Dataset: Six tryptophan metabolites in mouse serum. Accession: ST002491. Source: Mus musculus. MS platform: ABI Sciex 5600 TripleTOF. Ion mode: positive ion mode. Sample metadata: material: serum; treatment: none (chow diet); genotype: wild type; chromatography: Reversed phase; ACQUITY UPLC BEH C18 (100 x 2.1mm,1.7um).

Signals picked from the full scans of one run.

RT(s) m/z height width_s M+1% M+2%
585 810.3788 1.5e3 21 - -
585 541.7446 1.4e3 16 - -
585 821.8687 1.2e3 21 - -
585 534.2569 1.2e3 31 - -
585 784.4238 1.1e3 21 - -
585 611.2266 9.7e2 13 - -
585 533.2493 7.9e2 10 - -
585 551.3382 6.7e2 18 - -
585 523.7313 5.7e2 16 100 -
585 371.1000 4.8e2 21 - -
588 229.1422 1.1e3 21 - -
588 608.2176 7.5e2 31 - -
588 540.7403 6.0e2 21 55 -
591 613.3349 1.2e3 21 - -
591 369.1858 9.2e2 13 - -
591 631.3408 7.8e2 10 - -
591 595.3638 7.0e2 21 43 -
591 791.3867 5.7e2 18 - -
591 581.9287 5.1e2 13 - -
591 832.3644 4.7e2 13 - -
591 316.0855 4.6e2 16 - -
593 521.2589 4.8e2 21 - -
593 267.1559 1.4e2 16 - -
596 296.6173 5.1e2 26 - -
598 430.2927 2.1e3 10 - -
598 466.3136 1.2e3 18 - -
598 373.1844 6.0e2 21 - -
598 122.0956 1.6e2 10 - -
601 223.1313 3.2e2 16 - -
601 545.2661 3.1e2 13 - -
601 514.7300 1.6e2 18 - -
604 460.2490 1.8e3 13 34 -
604 991.5328 1.5e3 13 - -
604 373.2731 1.4e3 13 - -
604 355.2617 8.4e2 10 - -
604 534.2404 6.4e2 21 - -
604 544.2659 5.2e2 16 - -
604 389.2500 5.0e2 21 - -
604 790.8776 3.6e2 16 - -
604 494.2553 3.0e2 28 - -
604 162.0745 2.6e2 34 - -
606 671.3361 2.1e3 16 - -
606 369.1509 1.7e3 10 - -
606 552.2267 1.6e3 16 - -
606 307.1202 1.2e3 21 - -
606 531.7319 1.1e3 13 96 -
606 306.1178 8.8e2 16 - -
606 304.6136 7.3e2 16 - -
606 305.1162 7.2e2 16 52 -
606 502.7336 6.7e2 18 - -
606 820.3614 5.7e2 28 - -
606 639.3876 5.3e2 23 - -
606 275.0943 4.6e2 21 - -
606 371.2567 4.0e2 16 - -
606 284.6028 3.7e2 16 - -
606 276.6190 3.6e2 10 - -
606 825.8418 3.6e2 16 - -
606 275.5977 3.4e2 23 - -
606 61.0394 1.6e2 39 - -
609 562.7613 8.3e2 18 - -
609 570.2038 6.9e2 16 - -
609 683.4138 5.5e2 16 - -
609 355.2075 5.4e2 13 - -
611 981.3890 1.8e3 8 153 -
611 211.1320 1.6e3 10 - -
611 775.3870 1.5e3 10 - -
611 233.1132 1.4e3 10 - -
611 971.9155 1.2e3 13 249 -
611 892.7246 1.1e3 8 - -
611 892.6314 1.0e3 8 - -
611 425.1668 7.0e2 16 - -
611 934.5574 4.0e2 10 - -
611 96.9597 1.9e2 31 - -
614 846.1504 2.1e3 10 - -
614 775.2212 9.9e2 10 - -
614 983.9886 5.2e2 8 - -
617 383.2010 2.2e3 16 - -
617 327.1763 2.1e3 10 - -
617 255.1578 4.9e2 16 - -
617 315.1325 4.4e2 8 - -
617 341.1552 3.8e2 21 - -
617 727.4419 2.6e2 10 - -
619 297.1302 8.6e2 31 - -
622 273.1683 4.7e2 16 - -
624 266.1712 1.3e3 10 - -
624 361.1843 1.0e3 26 - -
627 988.7024 2.2e3 13 - -
627 988.1426 1.4e3 10 197 -
627 993.6992 4.1e2 18 - -
627 982.1255 3.5e2 18 - -
629 874.0225 2.2e3 18 - -
629 976.7950 1.9e3 13 37 -
629 873.1246 1.9e3 13 68 -
629 875.4226 1.6e3 16 - -
629 977.0219 1.4e3 16 51 46
629 975.0214 1.3e3 21 142 -
629 975.5792 1.2e3 13 - -
629 875.3235 1.2e3 10 42 -
629 988.9212 1.1e3 13 - -
629 967.1485 1.1e3 13 - -
